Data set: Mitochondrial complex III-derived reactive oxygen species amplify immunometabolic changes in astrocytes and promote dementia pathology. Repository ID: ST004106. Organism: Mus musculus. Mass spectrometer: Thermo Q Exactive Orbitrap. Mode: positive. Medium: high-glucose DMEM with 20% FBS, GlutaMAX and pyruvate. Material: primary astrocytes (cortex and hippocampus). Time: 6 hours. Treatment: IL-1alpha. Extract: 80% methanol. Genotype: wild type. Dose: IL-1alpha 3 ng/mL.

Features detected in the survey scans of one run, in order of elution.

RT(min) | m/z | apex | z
7.29 | 115.075 | 5.1e4 | -
7.29 | 140.107 | 4.6e4 | -
7.29 | 517.262 | 4.5e4 | -
7.29 | 429.173 | 3.6e4 | -
7.31 | 274.113 | 1.6e5 | 1
7.31 | 389.150 | 1.5e5 | 1
7.31 | 180.076 | 1.2e5 | -
7.31 | 700.417 | 9.8e4 | -
7.31 | 199.084 | 4.7e4 | -
7.31 | 135.109 | 4.4e4 | -
7.31 | 569.323 | 4.0e4 | -
7.31 | 337.176 | 3.5e4 | -
7.33 | 367.168 | 1.9e5 | -
7.33 | 460.223 | 1.6e5 | 1
7.33 | 293.074 | 1.5e5 | -
7.33 | 174.123 | 1.4e5 | -
7.33 | 383.142 | 1.2e5 | 1
7.33 | 350.712 | 9.5e4 | 2
7.33 | 498.250 | 9.1e4 | -
7.33 | 165.044 | 9.0e4 | -
7.33 | 361.696 | 5.8e4 | 2
7.33 | 250.050 | 5.8e4 | -
7.33 | 285.164 | 5.7e4 | -
7.33 | 252.047 | 5.2e4 | -
7.33 | 258.119 | 5.2e4 | -
7.33 | 307.147 | 4.8e4 | -
7.33 | 350.171 | 4.7e4 | -
7.33 | 518.239 | 4.3e4 | -
7.33 | 329.141 | 4.2e4 | -
7.33 | 178.053 | 4.2e4 | -
7.33 | 522.230 | 3.9e4 | -
7.33 | 804.389 | 3.7e4 | -
7.33 | 338.122 | 3.5e4 | -
7.33 | 351.711 | 3.4e4 | -
7.35 | 132.108 | 3.1e5 | -
7.35 | 84.081 | 1.5e5 | -
7.35 | 86.099 | 6.3e4 | -
7.35 | 273.129 | 5.0e4 | -
7.35 | 378.135 | 4.5e4 | -
7.35 | 216.089 | 3.3e4 | -
7.35 | 522.211 | 3.3e4 | -
7.37 | 407.223 | 1.4e5 | 1
7.37 | 449.158 | 8.3e4 | 1
7.37 | 95.044 | 6.5e4 | -
7.37 | 215.093 | 3.1e4 | -
7.39 | 133.099 | 2.4e5 | -
7.39 | 317.155 | 6.7e4 | -
7.39 | 489.213 | 4.5e4 | -
7.39 | 125.107 | 3.6e4 | -
7.39 | 531.161 | 3.5e4 | -
7.39 | 298.110 | 3.4e4 | -
7.39 | 237.075 | 3.2e4 | -
7.41 | 276.128 | 5.1e4 | -
7.41 | 429.205 | 4.6e4 | -
7.41 | 164.143 | 4.2e4 | -
7.41 | 491.193 | 3.7e4 | -
7.41 | 165.039 | 3.4e4 | -
7.41 | 315.139 | 3.2e4 | -
7.43 | 171.076 | 3.9e5 | 1
7.43 | 168.063 | 7.9e4 | -
7.43 | 153.090 | 7.6e4 | -
7.43 | 358.131 | 5.7e4 | -
7.43 | 244.066 | 5.5e4 | -
7.43 | 460.088 | 4.5e4 | -
7.43 | 336.149 | 4.4e4 | -
7.43 | 479.120 | 4.4e4 | -
7.43 | 319.078 | 4.3e4 | -
7.43 | 374.105 | 4.0e4 | -
7.43 | 145.049 | 3.9e4 | -
7.43 | 400.079 | 3.4e4 | -
7.45 | 146.081 | 2.8e5 | -
7.45 | 416.211 | 7.3e4 | -
7.45 | 243.011 | 3.9e4 | -
7.45 | 320.074 | 3.1e4 | -
7.47 | 138.055 | 1.8e5 | -
7.47 | 160.108 | 8.7e4 | -
7.47 | 440.122 | 3.5e4 | -
7.50 | 227.037 | 2.3e5 | 1
7.50 | 246.082 | 1.8e5 | 1
7.52 | 178.086 | 3.6e5 | 1
7.52 | 262.977 | 4.1e4 | -
7.52 | 369.048 | 4.1e4 | -
7.54 | 247.003 | 3.3e5 | 1
7.56 | 348.038 | 1.1e5 | 1
7.56 | 350.017 | 7.0e4 | 1
7.56 | 312.999 | 6.0e4 | -
7.56 | 264.017 | 4.2e4 | -
7.56 | 183.028 | 3.7e4 | -
7.58 | 90.091 | 3.1e5 | -
7.58 | 306.028 | 1.4e5 | 1
7.58 | 225.020 | 1.2e5 | -
7.58 | 199.041 | 8.8e4 | -
7.58 | 329.006 | 8.6e4 | -
7.58 | 128.953 | 8.1e4 | -
7.58 | 181.031 | 6.4e4 | -
7.58 | 432.008 | 4.8e4 | 1
7.58 | 205.105 | 4.1e4 | -
7.58 | 330.973 | 3.7e4 | -
7.58 | 226.021 | 3.5e4 | -
7.60 | 170.117 | 1.4e5 | -
7.60 | 328.138 | 1.1e5 | -
7.60 | 245.160 | 9.2e4 | -
7.60 | 206.093 | 5.0e4 | -
7.60 | 308.007 | 4.4e4 | -
7.60 | 269.010 | 4.3e4 | -
7.60 | 389.015 | 4.0e4 | -
7.60 | 349.123 | 3.3e4 | -
7.62 | 194.084 | 9.8e4 | -
7.62 | 391.072 | 6.1e4 | -
7.62 | 451.080 | 5.3e4 | 1
7.62 | 118.082 | 5.2e4 | -
7.62 | 206.067 | 4.9e4 | -
7.62 | 247.053 | 4.4e4 | -
7.62 | 203.183 | 3.4e4 | -
7.62 | 294.085 | 3.1e4 | -
7.64 | 328.113 | 2.4e5 | 1
7.64 | 309.069 | 1.7e5 | 1
7.66 | 112.050 | 1.1e5 | -
7.66 | 132.081 | 8.0e4 | -
7.66 | 128.143 | 3.2e4 | -
7.66 | 179.064 | 3.1e4 | -
7.66 | 201.039 | 3.0e4 | -
7.68 | 146.060 | 2.4e5 | -
7.68 | 249.060 | 1.5e5 | -
7.68 | 118.065 | 1.3e5 | -
7.68 | 150.051 | 1.2e5 | -
7.68 | 350.095 | 1.0e5 | 1
7.68 | 170.060 | 6.3e4 | -
7.68 | 491.176 | 3.8e4 | -
7.71 | 244.092 | 1.9e5 | -
7.71 | 398.098 | 1.6e5 | 1
7.71 | 144.080 | 1.4e5 | -
7.71 | 150.051 | 1.2e5 | -
7.71 | 159.091 | 1.2e5 | -
7.71 | 266.074 | 9.4e4 | -
7.71 | 150.066 | 6.3e4 | -
7.71 | 270.147 | 5.1e4 | -
7.71 | 130.065 | 4.7e4 | -
7.71 | 580.207 | 4.4e4 | -
7.71 | 150.047 | 3.9e4 | -
7.71 | 325.043 | 3.4e4 | -
7.71 | 184.065 | 3.4e4 | -
7.71 | 330.111 | 3.4e4 | -
7.71 | 552.116 | 3.2e4 | -
7.73 | 302.145 | 7.9e4 | -
7.73 | 436.138 | 7.8e4 | -
7.73 | 354.031 | 4.8e4 | -
7.73 | 425.063 | 4.6e4 | -
7.73 | 246.094 | 4.2e4 | -
7.73 | 186.076 | 3.6e4 | -
7.73 | 191.085 | 3.4e4 | -
7.73 | 221.092 | 3.1e4 | -
7.75 | 273.075 | 2.9e5 | 1
7.75 | 321.078 | 2.2e5 | 1
7.75 | 343.060 | 1.8e5 | 1
7.75 | 376.117 | 1.6e5 | 1
7.75 | 194.022 | 1.2e5 | -
7.75 | 254.080 | 9.0e4 | -
7.75 | 525.167 | 5.8e4 | -
7.75 | 470.129 | 5.8e4 | -
7.75 | 381.099 | 4.0e4 | -
7.75 | 359.024 | 3.9e4 | -
7.75 | 144.138 | 3.5e4 | -
7.75 | 547.149 | 3.2e4 | -
7.75 | 100.112 | 3.2e4 | -
7.75 | 315.052 | 3.2e4 | -
7.77 | 295.056 | 1.7e5 | 1
7.77 | 336.033 | 1.4e5 | 1
7.77 | 165.044 | 1.3e5 | -
7.77 | 396.041 | 1.2e5 | 1
7.77 | 294.154 | 1.2e5 | -
7.77 | 270.004 | 1.0e5 | 1
7.77 | 313.054 | 9.7e4 | -
7.77 | 312.070 | 5.9e4 | -
7.77 | 357.044 | 5.4e4 | -
7.77 | 497.076 | 5.3e4 | -
7.77 | 478.044 | 4.4e4 | -
7.77 | 333.012 | 4.0e4 | -
7.77 | 213.054 | 3.7e4 | -
7.77 | 207.124 | 3.7e4 | -
7.77 | 174.112 | 3.2e4 | -
7.79 | 355.065 | 4.8e4 | -
7.79 | 312.021 | 3.7e4 | -
7.79 | 150.112 | 3.1e4 | -
7.81 | 224.112 | 5.5e4 | -
7.81 | 206.086 | 4.5e4 | -
7.85 | 352.123 | 3.1e4 | -
7.87 | 218.138 | 3.2e4 | -
7.89 | 201.052 | 4.7e4 | -
7.92 | 222.054 | 1.0e5 | -
7.92 | 372.186 | 7.9e4 | -
7.92 | 279.011 | 3.3e4 | -
7.92 | 294.028 | 3.1e4 | -
7.94 | 165.045 | 1.1e5 | -
7.94 | 439.059 | 4.8e4 | -
7.94 | 327.067 | 4.3e4 | -
7.94 | 282.119 | 3.4e4 | -
7.96 | 227.087 | 4.9e4 | -
7.98 | 194.117 | 2.5e5 | -
7.98 | 253.051 | 1.9e5 | 1
7.98 | 305.162 | 1.3e5 | -
7.98 | 158.117 | 5.5e4 | -
7.98 | 358.046 | 4.7e4 | -
7.98 | 235.003 | 3.8e4 | -
7.98 | 222.000 | 3.8e4 | -
7.98 | 412.018 | 3.8e4 | -
7.98 | 216.993 | 3.4e4 | -
8.00 | 295.062 | 2.5e5 | 1
8.00 | 277.014 | 2.1e5 | 1
8.00 | 339.052 | 1.6e5 | 1
8.00 | 366.049 | 1.0e5 | 1
8.00 | 307.024 | 1.0e5 | -
8.00 | 203.006 | 8.1e4 | -
8.00 | 316.036 | 7.7e4 | -
8.00 | 468.068 | 7.4e4 | -
8.00 | 314.056 | 6.2e4 | -
8.00 | 369.012 | 6.0e4 | -
8.00 | 166.072 | 5.9e4 | -
8.00 | 324.038 | 5.7e4 | -
8.00 | 206.087 | 4.9e4 | -
8.00 | 410.038 | 4.8e4 | -
8.00 | 359.017 | 4.4e4 | -
8.00 | 214.056 | 4.2e4 | -
8.00 | 195.061 | 3.2e4 | -
8.00 | 230.087 | 3.2e4 | -
8.00 | 252.011 | 3.1e4 | -
8.02 | 195.011 | 1.9e5 | -
8.02 | 135.003 | 1.1e5 | -
8.02 | 367.033 | 7.9e4 | 1
8.02 | 166.107 | 7.6e4 | -
8.02 | 297.041 | 7.4e4 | -
8.02 | 449.036 | 5.8e4 | -
8.02 | 206.067 | 5.0e4 | -
8.02 | 509.044 | 4.0e4 | -
8.02 | 469.069 | 3.9e4 | -
8.02 | 225.083 | 3.5e4 | -
8.02 | 318.015 | 3.3e4 | -
8.02 | 197.009 | 3.3e4 | -
8.04 | 337.072 | 1.1e5 | 1
8.04 | 341.031 | 9.4e4 | 1
8.04 | 244.033 | 4.2e4 | -
8.06 | 243.983 | 6.7e4 | -
8.06 | 310.042 | 3.9e4 | -
8.08 | 378.049 | 8.9e4 | -
8.08 | 438.057 | 8.6e4 | -
8.08 | 419.025 | 4.8e4 | 1
8.08 | 336.039 | 4.5e4 | -
8.08 | 440.054 | 4.5e4 | -
8.08 | 311.038 | 3.3e4 | -
8.08 | 130.122 | 3.1e4 | -
8.10 | 337.022 | 7.6e4 | 1
8.10 | 157.061 | 6.9e4 | -
8.10 | 118.081 | 6.4e4 | -
8.10 | 206.067 | 6.4e4 | -
8.10 | 396.047 | 3.5e4 | -
8.14 | 228.097 | 4.1e4 | -
8.14 | 334.072 | 3.9e4 | -
8.14 | 309.137 | 3.2e4 | -
8.16 | 118.081 | 1.7e5 | -
8.16 | 394.080 | 4.3e4 | -
8.16 | 320.035 | 3.6e4 | -
8.18 | 446.072 | 3.2e4 | -
8.21 | 304.061 | 1.7e5 | 1
8.21 | 158.081 | 5.2e4 | -
8.21 | 298.053 | 3.2e4 | -
8.23 | 114.066 | 3.0e5 | -
8.23 | 117.113 | 1.5e5 | -
8.23 | 255.118 | 1.4e5 | -
8.23 | 361.119 | 1.3e5 | 1
8.23 | 140.068 | 8.3e4 | -
8.23 | 245.149 | 7.1e4 | -
8.23 | 282.079 | 5.7e4 | -
8.23 | 206.087 | 5.4e4 | -
8.23 | 106.086 | 5.1e4 | -
8.23 | 270.148 | 4.9e4 | -
8.23 | 223.058 | 3.7e4 | -
8.23 | 172.169 | 3.4e4 | -
8.23 | 118.099 | 3.1e4 | -
8.25 | 279.058 | 1.3e5 | -
8.25 | 377.092 | 7.3e4 | -
8.25 | 368.078 | 6.2e4 | -
8.25 | 323.111 | 5.8e4 | -
8.25 | 118.094 | 5.6e4 | -
8.25 | 301.040 | 5.4e4 | -
8.25 | 136.042 | 4.4e4 | -
8.25 | 320.085 | 4.3e4 | -
8.25 | 365.071 | 4.1e4 | -
8.25 | 401.125 | 3.8e4 | -
8.25 | 187.108 | 3.6e4 | -
8.25 | 117.066 | 3.5e4 | -
8.25 | 259.113 | 3.4e4 | -
8.25 | 368.096 | 3.3e4 | -
8.25 | 347.672 | 3.3e4 | -
8.25 | 324.088 | 3.2e4 | -
8.25 | 379.117 | 3.1e4 | -
8.27 | 298.160 | 2.7e5 | 1
8.27 | 222.059 | 2.5e5 | -
8.27 | 374.213 | 2.3e5 | 1
8.27 | 200.076 | 2.3e5 | -
8.27 | 320.142 | 1.7e5 | 1
8.27 | 421.127 | 1.1e5 | 1
8.27 | 399.145 | 9.0e4 | -
8.27 | 478.185 | 6.6e4 | 1
8.27 | 343.083 | 6.2e4 | -
8.27 | 202.074 | 4.1e4 | -
8.27 | 376.147 | 3.0e4 | -
8.29 | 156.102 | 2.1e5 | -
8.29 | 116.066 | 1.3e5 | -
8.29 | 234.077 | 1.1e5 | -
8.29 | 162.050 | 1.1e5 | -
8.29 | 96.081 | 8.8e4 | -
8.29 | 474.214 | 7.9e4 | -
8.29 | 218.087 | 6.9e4 | -
8.29 | 423.106 | 6.4e4 | -
8.29 | 355.110 | 5.0e4 | -
8.29 | 420.143 | 4.8e4 | -
8.29 | 456.203 | 4.2e4 | -
8.29 | 522.162 | 3.3e4 | -
8.29 | 396.182 | 3.3e4 | -
8.31 | 198.087 | 2.2e5 | -
8.31 | 372.197 | 1.8e5 | 1
8.31 | 322.109 | 1.7e5 | -
8.31 | 260.097 | 1.6e5 | -
8.31 | 339.137 | 1.2e5 | -
8.31 | 396.195 | 1.1e5 | 1
8.31 | 394.179 | 1.1e5 | -
8.31 | 366.099 | 9.8e4 | 1
8.31 | 114.558 | 9.4e4 | -
8.31 | 244.078 | 9.0e4 | -
8.31 | 164.092 | 9.0e4 | -
8.31 | 280.099 | 7.9e4 | -
8.31 | 192.074 | 7.7e4 | -
8.31 | 375.145 | 7.2e4 | -
8.31 | 364.119 | 7.1e4 | -
8.31 | 341.104 | 7.0e4 | -
8.31 | 116.077 | 5.9e4 | -
8.31 | 418.176 | 5.7e4 | -
8.31 | 323.093 | 5.5e4 | -
8.31 | 224.056 | 4.5e4 | -
8.31 | 324.106 | 4.3e4 | -
8.31 | 476.169 | 3.8e4 | -
8.31 | 250.050 | 3.6e4 | -
8.31 | 416.161 | 3.4e4 | -
8.31 | 171.089 | 3.4e4 | -
8.31 | 472.198 | 3.2e4 | -
8.33 | 118.089 | 3.6e5 | -
8.33 | 116.074 | 2.1e5 | -
8.33 | 315.139 | 2.0e5 | 1
8.33 | 116.075 | 2.0e5 | -
8.33 | 118.075 | 1.3e5 | -
8.33 | 296.145 | 1.2e5 | -
8.33 | 219.097 | 1.2e5 | -
8.33 | 222.108 | 1.0e5 | -
8.33 | 160.097 | 8.5e4 | -
8.33 | 165.060 | 8.1e4 | -
8.33 | 337.121 | 8.0e4 | -
8.33 | 160.034 | 5.4e4 | -
8.33 | 370.181 | 5.0e4 | -
8.33 | 385.093 | 4.9e4 | -
8.33 | 392.163 | 4.1e4 | -
8.33 | 94.545 | 3.4e4 | -
8.33 | 366.067 | 3.3e4 | -
8.35 | 180.109 | 4.6e4 | -
8.37 | 202.122 | 3.9e4 | -
8.37 | 109.076 | 3.4e4 | -
8.39 | 70.065 | 2.4e5 | -
8.39 | 196.004 | 2.2e5 | -
8.39 | 175.119 | 1.7e5 | -
8.39 | 157.097 | 1.7e5 | -
8.39 | 198.061 | 1.4e5 | -
8.39 | 182.077 | 8.5e4 | -
8.39 | 181.014 | 7.4e4 | -
8.39 | 184.073 | 6.8e4 | -
8.39 | 220.043 | 6.4e4 | -
8.39 | 213.141 | 6.2e4 | -
8.39 | 240.027 | 5.3e4 | -
8.39 | 226.085 | 4.7e4 | -
8.39 | 126.127 | 4.4e4 | -
8.39 | 131.081 | 4.1e4 | -
8.39 | 467.102 | 4.0e4 | -
8.39 | 397.130 | 3.3e4 | -
8.39 | 788.614 | 3.1e4 | -
8.39 | 419.112 | 3.0e4 | -
8.41 | 74.096 | 3.5e5 | -
8.41 | 224.087 | 2.5e5 | -
8.41 | 226.072 | 2.3e5 | -
8.41 | 261.069 | 2.2e5 | 1
8.41 | 181.028 | 2.2e5 | -
8.41 | 200.996 | 2.0e5 | -
8.41 | 185.059 | 1.7e5 | -
8.41 | 308.063 | 1.3e5 | -
8.41 | 184.061 | 1.2e5 | -
8.41 | 364.069 | 1.2e5 | -
8.41 | 147.113 | 9.5e4 | -
8.41 | 286.033 | 9.3e4 | -
8.41 | 258.082 | 7.2e4 | -
8.41 | 252.082 | 6.0e4 | -
8.41 | 465.105 | 5.7e4 | -
8.41 | 122.060 | 4.3e4 | -
8.41 | 216.071 | 4.1e4 | -
